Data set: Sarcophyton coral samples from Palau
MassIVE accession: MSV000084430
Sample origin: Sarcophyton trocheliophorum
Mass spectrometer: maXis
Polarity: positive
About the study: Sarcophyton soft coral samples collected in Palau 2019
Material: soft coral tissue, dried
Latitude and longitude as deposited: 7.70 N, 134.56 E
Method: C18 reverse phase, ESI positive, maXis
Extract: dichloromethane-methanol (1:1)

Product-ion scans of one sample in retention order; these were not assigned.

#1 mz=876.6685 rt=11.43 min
# peak_mz | Int. [%]
533.2503 | 17
534.2558 | 24
535.2550 | 12
592.2682 | 11
593.2717 | 49
594.2788 | 63
595.2847 | 32
596.2831 | 5
811.4654 | 40
812.4706 | 12
872.5746 | 28
873.5838 | 100
874.6020 | 26
876.6651 | 86

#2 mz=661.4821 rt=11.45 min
# peak_mz | Int. [%]
147.0922 | 12
289.1638 | 10
290.1703 | 10
293.1214 | 100
294.1208 | 19
369.3428 | 14
429.3246 | 6
601.4450 | 11
602.4394 | 5
603.4561 | 20
604.4650 | 10
658.5298 | 24
659.5356 | 20
661.4819 | 94

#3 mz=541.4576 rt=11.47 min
# peak_mz | Int. [%]
90.9409 | 2
123.0090 | 2
137.1019 | 2
204.0402 | 2
256.2459 | 3
264.2519 | 3
282.2625 | 6
283.2480 | 2
284.2801 | 2
300.3124 | 3
301.3138 | 3
539.4626 | 2
541.4572 | 100

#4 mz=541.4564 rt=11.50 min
# peak_mz | Int. [%]
147.0843 | 6
195.0869 | 7
197.0530 | 6
256.2457 | 15
264.2523 | 12
265.2610 | 7
282.2615 | 16
283.2658 | 13
284.2835 | 10
300.3102 | 23
311.2828 | 6
338.3330 | 6
539.3168 | 6
541.4590 | 100

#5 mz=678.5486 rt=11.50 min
# peak_mz | Int. [%]
331.2509 | 10
358.2977 | 17
359.2985 | 6
422.2997 | 46
423.3055 | 9
424.3011 | 6
614.5480 | 19
615.5517 | 9
616.5521 | 3
675.5165 | 10
675.5917 | 11
676.5157 | 5
676.5837 | 4
678.5468 | 100

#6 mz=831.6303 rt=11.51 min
# peak_mz | Int. [%]
104.0728 | 30
226.9341 | 31
267.0684 | 31
285.0811 | 33
339.1933 | 27
401.3401 | 26
719.4742 | 54
720.4706 | 50
761.5536 | 25
827.5955 | 30
828.5877 | 31
828.6436 | 93
829.5544 | 26
829.6426 | 100

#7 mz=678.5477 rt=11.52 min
# peak_mz | Int. [%]
331.2513 | 13
358.3007 | 12
359.2983 | 4
422.2994 | 47
423.3050 | 11
424.3012 | 4
614.5468 | 25
615.5482 | 18
616.5534 | 3
675.5123 | 11
675.5886 | 8
676.5205 | 5
676.5884 | 6
678.5494 | 100

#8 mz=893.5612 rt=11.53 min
# peak_mz | Int. [%]
539.2389 | 100
540.2424 | 39
541.2420 | 10
570.2513 | 3
583.2401 | 4
614.2419 | 3
615.2585 | 26
616.2598 | 8
617.2609 | 2
893.5599 | 32

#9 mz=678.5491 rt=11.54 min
# peak_mz | Int. [%]
165.0662 | 5
331.2521 | 12
358.3001 | 15
369.3438 | 4
422.2993 | 51
423.3039 | 17
424.2991 | 7
614.5490 | 33
615.5541 | 13
675.4855 | 5
675.5259 | 8
675.6002 | 10
676.5543 | 13
678.5446 | 100

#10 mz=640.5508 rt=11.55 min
# peak_mz | Int. [%]
84.9934 | 15
99.0117 | 4
109.0697 | 5
195.1501 | 7
203.1570 | 4
234.0917 | 5
261.0950 | 7
285.2629 | 5
297.1933 | 29
298.2051 | 4
323.2073 | 3
637.5383 | 9
638.5307 | 42
640.5498 | 100

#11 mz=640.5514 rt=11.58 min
# peak_mz | Int. [%]
84.9926 | 20
99.0132 | 6
157.0268 | 4
170.0938 | 4
177.1379 | 7
195.1504 | 11
261.0943 | 18
267.2568 | 5
295.1786 | 6
297.1921 | 32
298.1982 | 5
637.5356 | 11
638.5339 | 50
640.5491 | 100

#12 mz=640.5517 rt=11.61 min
# peak_mz | Int. [%]
84.9929 | 13
99.0115 | 5
149.1053 | 6
177.1404 | 10
195.1501 | 8
261.0934 | 7
262.0990 | 5
285.2676 | 4
295.1757 | 7
297.1912 | 25
298.1981 | 6
356.2728 | 6
638.5385 | 35
640.5519 | 100

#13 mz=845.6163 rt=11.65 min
# peak_mz | Int. [%]
128.1117 | 2
235.0779 | 2
279.0713 | 8
297.0832 | 4
535.2302 | 4
561.3442 | 2
673.4694 | 3
733.4870 | 3
734.4905 | 2
785.5899 | 8
786.5989 | 2
842.6537 | 15
843.6570 | 10
845.6176 | 100

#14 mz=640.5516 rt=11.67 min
# peak_mz | Int. [%]
84.9940 | 17
144.0745 | 7
177.1406 | 7
193.1378 | 3
195.1504 | 8
267.2545 | 5
295.1736 | 3
297.1927 | 19
298.1970 | 12
356.2701 | 4
374.2883 | 3
637.5282 | 7
638.5389 | 31
640.5516 | 100

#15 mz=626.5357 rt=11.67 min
# peak_mz | Int. [%]
84.9922 | 3
99.0099 | 15
137.1029 | 3
226.9380 | 3
257.2270 | 4
261.0935 | 16
311.2087 | 6
559.0179 | 3
623.0306 | 37
623.3735 | 3
624.0269 | 10
624.3652 | 4
624.5374 | 8
626.5368 | 100

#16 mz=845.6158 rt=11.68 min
# peak_mz | Int. [%]
207.0823 | 2
279.0704 | 12
280.0687 | 2
297.0834 | 7
673.4633 | 4
709.5601 | 2
733.4882 | 4
734.4884 | 2
785.5925 | 7
786.5987 | 4
787.5997 | 3
842.6501 | 11
843.6575 | 10
845.6141 | 100

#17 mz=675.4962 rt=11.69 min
# peak_mz | Int. [%]
291.1423 | 2
293.1218 | 100
294.1243 | 16
329.1431 | 2
355.1686 | 2
356.3815 | 2
383.3599 | 2
422.3032 | 3
587.4706 | 2
614.5494 | 10
615.5475 | 2
672.5474 | 3
673.5035 | 6
675.4968 | 80

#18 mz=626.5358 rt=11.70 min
# peak_mz | Int. [%]
84.9927 | 8
99.0102 | 27
144.0755 | 12
226.9303 | 6
311.2073 | 15
355.0630 | 5
369.2752 | 4
478.9942 | 6
541.0022 | 4
623.0322 | 28
624.0319 | 16
624.3703 | 7
624.5225 | 7
626.5355 | 100

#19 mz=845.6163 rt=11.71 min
# peak_mz | Int. [%]
207.0835 | 2
217.0668 | 2
251.0739 | 2
261.0542 | 2
279.0711 | 10
297.0830 | 9
673.4677 | 5
709.5663 | 3
733.4885 | 3
785.5961 | 9
786.5865 | 3
842.6532 | 13
843.6508 | 10
845.6168 | 100

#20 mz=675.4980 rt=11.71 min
# peak_mz | Int. [%]
84.9923 | 3
293.1218 | 100
294.1250 | 19
307.1761 | 2
613.4490 | 2
614.5480 | 9
615.5476 | 3
672.5433 | 2
673.5603 | 3
675.4969 | 91

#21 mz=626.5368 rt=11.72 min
# peak_mz | Int. [%]
84.9929 | 8
99.0097 | 21
209.1686 | 3
311.2117 | 8
342.2408 | 4
355.0548 | 4
541.0062 | 4
622.0341 | 4
623.0332 | 33
623.3604 | 5
623.5153 | 4
624.0347 | 10
624.5211 | 8
626.5358 | 100

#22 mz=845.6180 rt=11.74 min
# peak_mz | Int. [%]
251.0752 | 2
279.0722 | 8
297.0852 | 8
298.0866 | 2
561.3484 | 2
673.4702 | 3
709.5612 | 2
733.4882 | 4
734.4908 | 2
785.5983 | 7
786.5969 | 5
842.6564 | 7
843.6550 | 5
845.6151 | 100

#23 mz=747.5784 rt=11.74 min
# peak_mz | Int. [%]
104.0731 | 4
383.3549 | 5
523.3159 | 6
633.4390 | 10
634.4362 | 4
635.4482 | 8
636.4468 | 7
685.4771 | 13
686.4689 | 8
687.4826 | 4
744.5757 | 6
744.6237 | 6
745.5641 | 34
747.5792 | 100

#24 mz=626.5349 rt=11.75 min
# peak_mz | Int. [%]
84.9920 | 11
95.0531 | 4
99.0092 | 18
135.0863 | 3
191.1550 | 4
195.1530 | 3
209.1678 | 4
311.2080 | 12
541.0034 | 3
623.0317 | 35
623.3831 | 5
624.0314 | 11
624.5486 | 4
626.5357 | 100

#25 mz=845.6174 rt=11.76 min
# peak_mz | Int. [%]
207.0807 | 2
251.0735 | 2
279.0708 | 14
280.0787 | 3
297.0843 | 13
673.4591 | 2
674.4740 | 3
733.4860 | 3
785.5959 | 8
786.6016 | 5
787.6011 | 1
842.6475 | 2
843.6619 | 5
845.6149 | 100

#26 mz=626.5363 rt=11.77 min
# peak_mz | Int. [%]
84.9933 | 14
99.0102 | 18
123.0130 | 3
144.0735 | 5
223.0428 | 4
226.9306 | 5
311.2012 | 7
328.2242 | 3
333.1685 | 4
541.0063 | 4
623.0302 | 26
624.0316 | 14
624.5280 | 7
626.5343 | 100

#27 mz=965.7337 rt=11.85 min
# peak_mz | Int. [%]
158.9377 | 1
309.2644 | 2
310.2696 | 1
311.2712 | 1
540.2446 | 1
683.2420 | 1
701.4560 | 1
962.7390 | 1
965.7315 | 100

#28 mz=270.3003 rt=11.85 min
# peak_mz | Int. [%]
83.0493 | 2
100.0790 | 2
102.0934 | 6
119.0528 | 3
184.1838 | 7
186.1990 | 32
226.2338 | 20
227.2382 | 3
254.2313 | 4
270.2998 | 100

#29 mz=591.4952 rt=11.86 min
# peak_mz | Int. [%]
309.3144 | 5
310.2929 | 15
335.2447 | 66
336.2512 | 16
356.3784 | 5
588.5505 | 37
589.3892 | 10
589.5541 | 9
591.4962 | 100

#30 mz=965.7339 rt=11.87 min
# peak_mz | Int. [%]
226.9358 | 2
309.2608 | 1
310.2681 | 1
310.3164 | 1
339.1825 | 1
965.7333 | 100

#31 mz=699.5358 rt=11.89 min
# peak_mz | Int. [%]
158.9388 | 3
226.9340 | 3
317.1593 | 4
319.1777 | 81
320.1769 | 13
335.1719 | 31
369.3401 | 5
400.3337 | 3
628.5630 | 6
629.5742 | 3
696.5301 | 4
697.4447 | 3
697.6199 | 4
699.5342 | 100

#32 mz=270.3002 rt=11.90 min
# peak_mz | Int. [%]
135.0874 | 2
184.1792 | 3
186.1994 | 34
187.2029 | 5
202.0238 | 2
226.2354 | 13
227.2379 | 3
254.2331 | 3
268.2511 | 3
270.3000 | 100

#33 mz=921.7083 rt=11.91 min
# peak_mz | Int. [%]
226.9336 | 2
309.2654 | 1
310.2701 | 1
537.2037 | 1
607.2558 | 2
622.2717 | 2
639.2906 | 3
640.2823 | 3
645.2742 | 3
647.2473 | 1
886.5417 | 1
918.5867 | 4
919.5865 | 3
921.7063 | 100

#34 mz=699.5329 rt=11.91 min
# peak_mz | Int. [%]
105.0368 | 5
226.9316 | 7
293.1226 | 9
319.1772 | 100
320.1811 | 12
321.1837 | 5
333.1928 | 6
335.1703 | 53
369.3325 | 5
444.3066 | 5
628.5646 | 17
629.5653 | 12
697.5575 | 5
699.5319 | 80

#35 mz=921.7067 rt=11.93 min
# peak_mz | Int. [%]
309.2684 | 1
537.2290 | 1
579.2612 | 1
580.2667 | 1
581.2690 | 1
639.2827 | 2
640.2882 | 2
645.2701 | 2
886.5701 | 1
918.5920 | 2
918.6656 | 1
918.7588 | 1
919.5857 | 1
921.7067 | 100

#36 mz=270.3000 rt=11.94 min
# peak_mz | Int. [%]
97.0632 | 2
128.1145 | 4
184.1833 | 4
186.1998 | 44
187.2001 | 4
226.0868 | 3
226.2335 | 26
227.2365 | 3
230.1204 | 3
268.2447 | 4
270.2998 | 100

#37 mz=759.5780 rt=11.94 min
# peak_mz | Int. [%]
157.0755 | 1
255.1879 | 2
349.1854 | 3
369.3388 | 2
375.2093 | 2
375.2409 | 1
535.3249 | 4
647.4495 | 12
648.4567 | 4
690.5447 | 1
756.4756 | 2
756.6045 | 2
757.5894 | 10
759.5779 | 100

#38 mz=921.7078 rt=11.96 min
# peak_mz | Int. [%]
310.2668 | 1
552.2682 | 1
580.2679 | 3
607.2633 | 1
608.2594 | 1
639.2825 | 2
640.2797 | 4
645.2731 | 2
646.2695 | 1
886.5542 | 2
887.5695 | 1
918.5842 | 5
919.5933 | 3
921.7057 | 100

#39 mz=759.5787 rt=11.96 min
# peak_mz | Int. [%]
101.0424 | 1
226.9348 | 1
255.1956 | 1
349.1906 | 2
378.2986 | 1
535.3246 | 2
537.3230 | 1
647.4489 | 11
648.4512 | 3
649.4548 | 2
756.6188 | 1
757.3768 | 1
757.5775 | 7
759.5781 | 100

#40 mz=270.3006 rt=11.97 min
# peak_mz | Int. [%]
102.0934 | 4
124.0580 | 4
141.0989 | 3
184.1823 | 9
186.1988 | 47
226.2345 | 22
227.2354 | 4
230.1308 | 4
268.2477 | 4
270.2989 | 100

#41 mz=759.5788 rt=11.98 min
# peak_mz | Int. [%]
133.0724 | 1
217.1768 | 1
255.1919 | 1
349.1866 | 1
350.1954 | 1
423.1913 | 1
535.3205 | 4
647.4517 | 14
648.4555 | 5
649.4528 | 1
756.6160 | 1
757.5786 | 5
759.5779 | 100

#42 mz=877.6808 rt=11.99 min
# peak_mz | Int. [%]
503.0027 | 1
535.2585 | 1
536.2394 | 1
594.2824 | 3
595.2765 | 2
596.2734 | 1
738.5980 | 1
811.4743 | 3
812.4634 | 2
874.5748 | 2
874.7214 | 1
874.9435 | 1
875.6718 | 1
877.6802 | 100

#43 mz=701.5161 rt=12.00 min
# peak_mz | Int. [%]
226.9327 | 3
293.1223 | 88
294.1256 | 21
317.1620 | 3
319.1781 | 3
321.1543 | 6
322.1590 | 2
699.5300 | 7
701.5138 | 100

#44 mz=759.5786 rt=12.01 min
# peak_mz | Int. [%]
349.1916 | 1
377.2228 | 1
423.1866 | 1
535.3224 | 3
536.3203 | 1
647.4489 | 14
648.4517 | 7
649.4610 | 1
757.5809 | 4
759.5776 | 100

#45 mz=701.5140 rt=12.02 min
# peak_mz | Int. [%]
226.9315 | 3
293.1225 | 96
294.1248 | 18
317.1602 | 2
321.1523 | 2
359.2882 | 3
699.5298 | 6
701.5129 | 100

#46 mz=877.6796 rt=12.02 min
# peak_mz | Int. [%]
226.9364 | 1
355.1796 | 1
594.2824 | 1
595.2745 | 1
738.5894 | 1
811.4686 | 3
812.4688 | 1
813.4664 | 1
874.6018 | 1
875.6036 | 1
875.6824 | 1
877.6795 | 100

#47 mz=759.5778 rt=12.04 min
# peak_mz | Int. [%]
97.0674 | 1
159.0958 | 1
226.9322 | 1
255.1954 | 1
331.1736 | 1
349.1884 | 3
423.1985 | 1
535.3224 | 4
647.4494 | 12
648.4528 | 5
649.4529 | 1
689.5405 | 1
757.5775 | 6
759.5775 | 100

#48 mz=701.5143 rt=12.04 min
# peak_mz | Int. [%]
226.9327 | 4
293.1218 | 100
294.1258 | 15
699.5341 | 5
701.5145 | 100

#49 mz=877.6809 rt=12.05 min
# peak_mz | Int. [%]
90.9446 | 1
311.2659 | 1
491.2643 | 1
557.4503 | 1
594.2715 | 1
617.4750 | 1
811.4608 | 5
812.4662 | 2
813.6032 | 1
874.5608 | 1
875.4465 | 1
875.6709 | 1
877.6797 | 100

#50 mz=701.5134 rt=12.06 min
# peak_mz | Int. [%]
226.9320 | 2
293.1219 | 100
294.1256 | 15
295.1275 | 2
359.2827 | 2
699.5359 | 2
701.5133 | 84

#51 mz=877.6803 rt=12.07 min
# peak_mz | Int. [%]
226.9329 | 2
411.1912 | 1
685.4599 | 2
741.5801 | 1
743.6096 | 1
763.5078 | 1
811.4664 | 9
812.4714 | 5
813.4669 | 3
873.7135 | 1
874.6789 | 2
875.6987 | 1
877.6798 | 100

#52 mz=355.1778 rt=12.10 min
# peak_mz | Int. [%]
90.9402 | 8
158.9416 | 11
181.0605 | 5
187.0121 | 7
250.1340 | 5
297.1532 | 6
353.1629 | 15
353.2047 | 5
355.1797 | 100

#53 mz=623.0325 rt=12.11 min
# peak_mz | Int. [%]
99.0114 | 9
331.9475 | 7
365.2951 | 7
393.9589 | 11
413.9693 | 11
415.9691 | 8
455.9826 | 20
457.9763 | 8
475.9870 | 14
477.9849 | 33
540.0024 | 77
541.0023 | 6
558.0159 | 24
623.0306 | 100

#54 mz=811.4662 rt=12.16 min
# peak_mz | Int. [%]
200.9334 | 1
226.9270 | 1
270.9698 | 1
555.2201 | 8
556.2230 | 3
557.2183 | 1
583.2507 | 12
584.2513 | 4
585.2563 | 1
808.4910 | 2
808.6534 | 2
809.4698 | 1
809.5547 | 2
811.4665 | 100

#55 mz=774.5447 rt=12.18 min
# peak_mz | Int. [%]
120.9356 | 30
145.9709 | 13
163.9833 | 75
184.0512 | 24
226.9339 | 13
307.2862 | 21
463.2158 | 33
633.5233 | 42
634.5304 | 20
731.5022 | 90
732.5060 | 46
733.5073 | 13
772.5783 | 36
774.5478 | 100

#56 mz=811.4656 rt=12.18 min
# peak_mz | Int. [%]
184.0514 | 2
200.9299 | 2
270.9708 | 2
555.2197 | 8
556.2263 | 2
557.2209 | 2
583.2540 | 15
584.2588 | 4
585.2537 | 2
587.4662 | 2
687.4849 | 2
689.5012 | 1
809.4466 | 4
811.4652 | 100

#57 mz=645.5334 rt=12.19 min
# peak_mz | Int. [%]
262.2371 | 33
264.2529 | 73
265.2553 | 12
280.2487 | 39
281.2525 | 7
500.4785 | 52
501.4833 | 17
502.4946 | 95
503.4975 | 36
518.4894 | 57
519.4933 | 19
520.5051 | 100
521.5089 | 39
522.5131 | 9

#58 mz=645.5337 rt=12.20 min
# peak_mz | Int. [%]
262.2371 | 39
263.2404 | 9
264.2529 | 85
265.2555 | 18
280.2490 | 45
281.2517 | 9
500.4783 | 57
501.4838 | 22
502.4948 | 100
503.4982 | 40
518.4897 | 57
519.4930 | 20
520.5057 | 100
521.5086 | 41

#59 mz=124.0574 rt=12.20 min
# peak_mz | Int. [%]
83.0251 | 19
84.0088 | 3
107.0287 | 10
108.0339 | 3
121.0527 | 3
122.0641 | 5
124.0571 | 100

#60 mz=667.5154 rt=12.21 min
# peak_mz | Int. [%]
129.9740 | 18
147.9867 | 100
226.9326 | 10
540.4736 | 35
541.4792 | 13
542.4886 | 56
543.4918 | 21
544.4957 | 5
558.4833 | 38
559.4855 | 15
560.4999 | 63
561.5034 | 24
665.5021 | 41
667.5159 | 67

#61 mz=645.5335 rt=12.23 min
# peak_mz | Int. [%]
262.2368 | 43
263.2407 | 8
264.2529 | 77
265.2563 | 17
280.2490 | 42
281.2525 | 10
500.4793 | 59
501.4825 | 23
502.4939 | 100
503.4982 | 35
518.4902 | 61
519.4930 | 23
520.5049 | 97
521.5091 | 38

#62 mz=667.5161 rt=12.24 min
# peak_mz | Int. [%]
129.9738 | 16
147.9866 | 100
226.9344 | 5
540.4730 | 38
541.4774 | 13
542.4896 | 48
543.4909 | 18
544.4963 | 5
558.4849 | 43
559.4854 | 15
560.4988 | 57
561.5032 | 20
665.4982 | 36
667.5140 | 62

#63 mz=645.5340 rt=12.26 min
# peak_mz | Int. [%]
262.2371 | 46
263.2394 | 11
264.2527 | 85
265.2558 | 15
280.2488 | 51
281.2522 | 10
500.4788 | 72
501.4830 | 25
502.4946 | 98
503.4975 | 39
518.4901 | 77
519.4932 | 26
520.5053 | 100
521.5095 | 38

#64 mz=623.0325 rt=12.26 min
# peak_mz | Int. [%]
289.9290 | 6
331.9428 | 9
351.9500 | 6
393.9623 | 19
413.9697 | 11
415.9641 | 10
455.9821 | 16
457.9785 | 5
475.9888 | 18
477.9846 | 31
540.0035 | 82
541.0092 | 9
558.0150 | 29
623.0314 | 100

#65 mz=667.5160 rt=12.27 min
# peak_mz | Int. [%]
129.9745 | 30
147.9868 | 100
540.4716 | 46
541.4756 | 19
542.4889 | 54
543.4912 | 23
558.4870 | 45
559.4843 | 26
560.5000 | 62
561.5067 | 16
562.5106 | 11
622.0264 | 35
665.5001 | 55
667.5145 | 92

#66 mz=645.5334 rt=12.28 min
# peak_mz | Int. [%]
262.2372 | 53
263.2391 | 10
264.2528 | 78
265.2562 | 17
280.2488 | 42
281.2507 | 10
500.4784 | 76
501.4839 | 26
502.4943 | 97
503.4983 | 36
518.4905 | 79
519.4924 | 27
520.5054 | 100
521.5091 | 31

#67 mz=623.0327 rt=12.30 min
# peak_mz | Int. [%]
287.9335 | 4
289.9283 | 5
331.9424 | 7
351.9513 | 6
393.9626 | 17
413.9702 | 11
415.9663 | 10
455.9830 | 13
475.9880 | 17
477.9855 | 27
540.0037 | 75
541.0029 | 6
558.0145 | 28
623.0314 | 100

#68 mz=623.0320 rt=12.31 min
# peak_mz | Int. [%]
289.9293 | 6
331.9429 | 13
351.9503 | 6
393.9627 | 20
413.9681 | 14
415.9658 | 11
455.9818 | 17
457.9770 | 6
475.9898 | 19
477.9846 | 31
540.0032 | 87
541.0079 | 9
558.0146 | 28
623.0322 | 100

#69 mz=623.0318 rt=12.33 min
# peak_mz | Int. [%]
289.9314 | 6
331.9423 | 10
351.9489 | 7
393.9617 | 17
413.9700 | 12
415.9651 | 10
455.9818 | 16
457.9773 | 5
475.9891 | 18
477.9846 | 32
540.0045 | 84
541.0065 | 9
558.0153 | 26
623.0312 | 100

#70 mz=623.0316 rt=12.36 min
# peak_mz | Int. [%]
289.9283 | 5
331.9426 | 10
351.9492 | 7
393.9627 | 17
413.9693 | 12
415.9662 | 12
455.9813 | 15
457.9777 | 4
475.9893 | 19
477.9847 | 31
540.0037 | 84
541.0058 | 11
558.0140 | 27
623.0315 | 100
